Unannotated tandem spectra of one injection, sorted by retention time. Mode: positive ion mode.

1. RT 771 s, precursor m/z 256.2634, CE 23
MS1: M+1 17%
MZ	RelativeIntensity
256.263	100

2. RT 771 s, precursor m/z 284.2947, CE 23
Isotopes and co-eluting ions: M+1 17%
MZ	RelativeIntensity
284.295	100

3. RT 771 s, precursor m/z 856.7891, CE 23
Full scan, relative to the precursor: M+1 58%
MZ	RelativeIntensity
102.128	100
228.960	19
463.152	17
691.850	20

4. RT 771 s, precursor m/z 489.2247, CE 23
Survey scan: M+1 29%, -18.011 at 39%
MZ	RelativeIntensity
60.920	1
101.953	1
107.938	1
176.133	1
229.763	1
255.283	1
276.347	1
298.233	1
300.763	1
377.189	2
433.251	2
447.249	1
489.225	100

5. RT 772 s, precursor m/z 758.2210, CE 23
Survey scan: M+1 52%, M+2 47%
MZ	RelativeIntensity
149.045	7
167.055	9
184.073	18
202.089	6
221.085	11
225.043	9
228.966	9
239.095	19
281.051	25
295.104	7
299.062	100
341.018	12
355.070	44
359.028	40
415.037	38
429.088	52
503.107	55
758.221	10

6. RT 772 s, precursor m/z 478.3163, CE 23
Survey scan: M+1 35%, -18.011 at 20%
MZ	RelativeIntensity
51.481	84
62.250	90
65.130	100
89.304	84
112.799	83
128.372	84
138.193	77
142.299	81
227.940	87
362.809	75
367.179	92

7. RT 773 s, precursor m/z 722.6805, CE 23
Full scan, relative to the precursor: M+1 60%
MZ	RelativeIntensity
140.954	53
169.823	58
172.983	57
228.965	100
462.330	67
522.360	58
560.735	56
564.573	55

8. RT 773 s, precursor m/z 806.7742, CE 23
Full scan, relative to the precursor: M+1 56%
MZ	RelativeIntensity
102.128	100
132.852	52
149.067	60
184.073	65
228.962	60
245.045	54
566.191	61
574.271	52
617.026	67
766.143	60

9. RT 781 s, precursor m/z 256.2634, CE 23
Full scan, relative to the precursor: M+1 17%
MZ	RelativeIntensity
256.263	100

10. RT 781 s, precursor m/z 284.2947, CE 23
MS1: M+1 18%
MZ	RelativeIntensity
284.295	100

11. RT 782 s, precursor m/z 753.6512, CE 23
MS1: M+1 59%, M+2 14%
MZ	RelativeIntensity
385.308	11
753.650	100

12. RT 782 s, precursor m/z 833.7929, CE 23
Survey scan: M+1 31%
MZ	RelativeIntensity
102.128	54
156.146	12
202.089	23
221.084	26
239.096	18
281.052	15
295.102	16
299.061	43
300.063	26
355.070	100
356.071	96
357.068	31
359.028	15
416.034	21
429.089	25
430.089	17
624.502	14
747.487	27

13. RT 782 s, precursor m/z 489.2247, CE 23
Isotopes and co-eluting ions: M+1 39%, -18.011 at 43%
MZ	RelativeIntensity
99.021	1
106.922	1
194.063	1
202.089	1
228.968	2
283.059	1
377.188	2
384.858	1
433.250	2
456.198	1
489.225	100

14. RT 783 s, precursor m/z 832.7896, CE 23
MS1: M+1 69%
MZ	RelativeIntensity
102.128	18
112.934	13
143.175	14
153.956	13
202.078	100
203.082	17
255.064	13
273.839	14
299.062	33
301.059	17
355.070	85
356.071	50
357.068	55
411.465	17
620.853	16
729.299	15
747.493	36
748.495	20

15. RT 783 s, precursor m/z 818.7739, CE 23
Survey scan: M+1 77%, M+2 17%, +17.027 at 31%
MZ	RelativeIntensity
101.031	18
202.078	100
220.032	17
228.970	28
642.830	16
808.183	19

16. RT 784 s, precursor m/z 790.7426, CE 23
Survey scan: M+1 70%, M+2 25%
MZ	RelativeIntensity
151.112	9
160.913	9
180.130	10
184.074	27
202.078	59
203.081	11
228.970	14
273.869	10
457.024	12
491.373	19
605.550	100
606.552	13
630.913	9

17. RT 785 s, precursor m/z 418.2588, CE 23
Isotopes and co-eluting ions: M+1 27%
MZ	RelativeIntensity
180.874	42
223.768	42
228.966	100
418.257	42

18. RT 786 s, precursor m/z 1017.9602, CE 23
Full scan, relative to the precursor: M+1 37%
MZ	RelativeIntensity
130.823	13
149.045	17
179.781	13
221.084	33
225.043	15
228.967	19
239.094	17
281.051	13
287.260	12
299.062	45
300.063	14
305.074	12
315.092	15
355.070	100
359.029	16
375.179	15
429.089	34
699.432	15

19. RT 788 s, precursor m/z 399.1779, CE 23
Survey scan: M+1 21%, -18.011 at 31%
MZ	RelativeIntensity
116.107	1
127.112	1
134.117	1
380.352	1
399.178	100

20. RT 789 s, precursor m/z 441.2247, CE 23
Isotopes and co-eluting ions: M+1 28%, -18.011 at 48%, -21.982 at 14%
MZ	RelativeIntensity
228.965	1
441.224	100

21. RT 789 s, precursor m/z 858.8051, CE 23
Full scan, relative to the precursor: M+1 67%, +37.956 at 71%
MZ	RelativeIntensity
102.128	100
214.763	13
228.962	25
291.692	12
731.455	16
781.340	12
822.480	12

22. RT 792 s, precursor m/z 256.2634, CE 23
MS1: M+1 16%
MZ	RelativeIntensity
256.263	100

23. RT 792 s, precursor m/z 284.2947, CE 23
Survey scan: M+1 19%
MZ	RelativeIntensity
284.294	100

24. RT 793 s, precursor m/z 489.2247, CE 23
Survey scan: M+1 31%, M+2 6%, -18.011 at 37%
MZ	RelativeIntensity
79.073	1
97.905	1
150.913	1
228.973	1
377.189	1
400.987	1
433.251	2
471.405	1
489.225	100

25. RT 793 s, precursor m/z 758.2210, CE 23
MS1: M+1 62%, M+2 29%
MZ	RelativeIntensity
149.045	24
167.055	13
184.074	21
202.089	10
221.085	25
225.043	11
228.968	10
239.095	15
281.051	56
295.103	12
299.062	100
341.018	19
355.070	49
359.028	43
415.036	47
429.088	68
503.107	65
758.227	8

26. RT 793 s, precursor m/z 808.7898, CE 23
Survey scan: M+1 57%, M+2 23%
MZ	RelativeIntensity
93.002	69
102.128	100
184.073	98
200.063	83
225.739	65
243.947	69
285.202	78
392.253	84

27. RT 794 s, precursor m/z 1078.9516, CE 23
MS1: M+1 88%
MZ	RelativeIntensity
125.055	75
345.999	98
441.040	80
542.128	90
633.231	99
823.843	84
871.870	86
948.542	100
995.780	88

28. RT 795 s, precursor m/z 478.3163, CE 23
MZ	RelativeIntensity
100.973	52
126.016	56
126.984	57
161.963	60
176.931	57
228.970	100

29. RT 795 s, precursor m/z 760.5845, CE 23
MZ	RelativeIntensity
184.073	100
221.085	15
281.052	20
299.061	46
300.063	25
301.060	18
357.068	16
359.029	13
361.026	14
415.037	13
416.037	11
417.034	17
429.090	15
430.090	12
431.086	19
503.108	13
505.104	26
760.576	23

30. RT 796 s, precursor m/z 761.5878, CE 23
MZ	RelativeIntensity
184.073	100
202.089	19
219.954	10
281.051	11
299.062	23
300.062	27
301.061	10
357.068	17
359.031	10
361.027	14
417.036	9
424.191	10
431.090	14
432.090	12
505.105	14
506.108	15
631.703	11
761.580	47

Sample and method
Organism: Homo sapiens
Mass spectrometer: Thermo Orbitrap Exploris 240
Sample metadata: treatment: mock infection; material: cultured fibroblast cells; strain: HFF-hTERT fibroblasts; time: 48 hours post infection; sample source: Primary human fibroblast cells (HFF); chromatography: Reversed phase; Phenomenex Kinetex C18 (100 x 2.1mm,2.6um)
Data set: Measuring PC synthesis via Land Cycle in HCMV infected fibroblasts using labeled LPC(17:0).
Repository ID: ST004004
